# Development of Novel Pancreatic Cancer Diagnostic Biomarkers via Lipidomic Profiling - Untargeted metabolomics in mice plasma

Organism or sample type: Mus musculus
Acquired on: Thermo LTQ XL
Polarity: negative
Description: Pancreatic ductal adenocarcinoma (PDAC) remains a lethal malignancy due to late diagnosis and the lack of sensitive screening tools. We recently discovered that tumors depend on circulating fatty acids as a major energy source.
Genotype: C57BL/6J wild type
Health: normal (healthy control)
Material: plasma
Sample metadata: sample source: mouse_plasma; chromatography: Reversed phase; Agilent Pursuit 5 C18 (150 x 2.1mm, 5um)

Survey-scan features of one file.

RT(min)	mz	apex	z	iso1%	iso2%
6.09	229.2	4.9e4	-	-	-
6.14	447.3	9.2e4	-	-	-
6.15	533.3	1.4e5	-	-	-
6.15	467.3	1.0e5	-	-	-
6.16	380.4	7.6e5	1	25	-
6.16	515.4	5.2e5	1	37	-
6.16	398.3	2.5e5	1	22	-
6.17	745.5	8.2e4	-	-	-
6.19	414.3	3.0e5	1	24	-
6.19	549.3	1.7e5	1	34	-
6.19	370.3	9.1e4	-	-	-
6.22	229.2	3.8e4	-	-	-
6.22	257.2	3.6e4	-	-	-
6.23	271.2	3.4e4	-	-	-
6.24	187.0	4.0e4	-	-	-
6.26	366.3	2.9e5	1	25	-
6.26	501.3	2.7e5	1	28	-
6.29	173.1	5.1e4	-	-	-
6.29	201.1	2.7e4	-	-	-
6.30	243.2	4.2e4	-	-	-
6.32	313.3	3.1e4	-	-	-
6.33	299.3	3.7e4	-	-	-
6.33	411.4	3.6e4	-	-	-
6.34	824.5	4.3e4	-	-	-
6.34	187.1	3.6e4	-	-	-
6.34	327.3	2.8e4	-	-	-
6.43	380.4	1.5e6	1	27	3
6.43	515.4	9.1e5	1	34	5
6.43	336.4	4.1e4	-	-	-
6.44	115.3	4.7e4	-	-	-
6.46	115.4	4.7e4	-	-	-
6.46	77.2	3.3e4	-	-	-
6.46	93.4	3.1e4	-	-	-
6.47	800.5	7.9e4	1	47	-
6.47	744.6	4.2e4	-	-	-
6.52	173.1	3.3e4	-	-	-
6.52	243.2	2.2e4	-	-	-
6.53	173.0	2.1e5	-	-	-
6.53	257.2	2.4e4	-	-	-
6.55	138.0	2.9e4	-	-	-
6.55	850.6	2.9e4	-	-	-
6.58	229.1	2.7e4	-	-	-
6.59	115.4	4.5e4	-	-	-
6.59	285.2	2.3e4	-	-	-
6.64	826.6	5.9e4	1	49	-
6.65	250.1	7.4e4	-	-	-
6.66	207.0	2.8e4	-	-	-
6.69	193.0	3.7e4	-	-	-
6.69	160.9	3.4e4	-	-	-
6.69	201.0	2.0e4	-	-	-
6.71	285.2	2.1e4	-	-	-
6.75	747.6	1.2e5	1	41	-
6.75	77.2	2.4e4	-	-	-
6.75	115.4	2.3e4	-	-	-
6.75	93.4	2.2e4	-	-	-
6.76	115.4	3.4e4	-	-	-
6.76	239.1	2.8e4	-	-	-
6.79	207.0	3.3e4	-	-	-
6.84	175.0	6.9e4	-	-	-
6.84	850.6	4.8e4	1	55	-
6.85	103.0	1.6e5	-	-	-
6.85	187.0	9.6e4	-	-	-
6.85	153.0	2.3e4	-	-	-
6.85	513.3	2.1e4	-	-	-
6.86	425.4	1.7e4	-	-	-
6.90	762.5	7.9e4	1	47	-
6.92	356.3	3.4e4	-	-	-
6.94	582.5	8.7e4	1	36	-
6.94	826.6	6.5e4	1	46	-
6.94	111.0	5.6e4	-	-	-
6.99	171.0	1.4e4	-	-	-
7.01	738.5	4.7e4	1	47	-
7.01	303.2	1.4e4	-	-	-
7.07	802.6	8.1e4	1	44	-
7.13	764.5	3.7e4	1	48	-
7.14	714.5	4.2e4	1	40	-
7.14	271.2	9.9e3	-	-	-
7.15	285.2	1.0e4	-	-	-
7.22	115.3	2.5e4	-	-	-
7.26	187.0	1.3e5	-	-	-
7.26	175.0	1.2e5	-	-	-
7.26	207.0	4.3e4	-	-	-
7.28	193.0	6.2e4	-	-	-
7.29	160.9	5.7e4	-	-	-
7.29	138.0	4.7e4	-	-	-
7.32	746.5	7.5e4	-	-	-
7.35	495.3	6.2e5	1	29	-
7.35	521.3	1.8e5	-	-	-
7.35	828.6	8.1e4	-	-	-
7.36	772.5	1.7e5	-	-	-
7.36	113.0	1.5e5	-	-	-
7.36	411.4	1.1e5	-	-	-
7.38	243.2	1.0e5	-	-	-
7.39	469.3	8.3e5	1	30	-
7.39	103.0	1.8e5	-	-	-
7.39	299.3	1.6e5	-	-	-
7.39	115.3	1.4e5	-	-	-
7.39	285.2	1.4e5	-	-	-
7.39	271.2	1.4e5	-	-	-
7.39	327.3	1.3e5	-	-	-
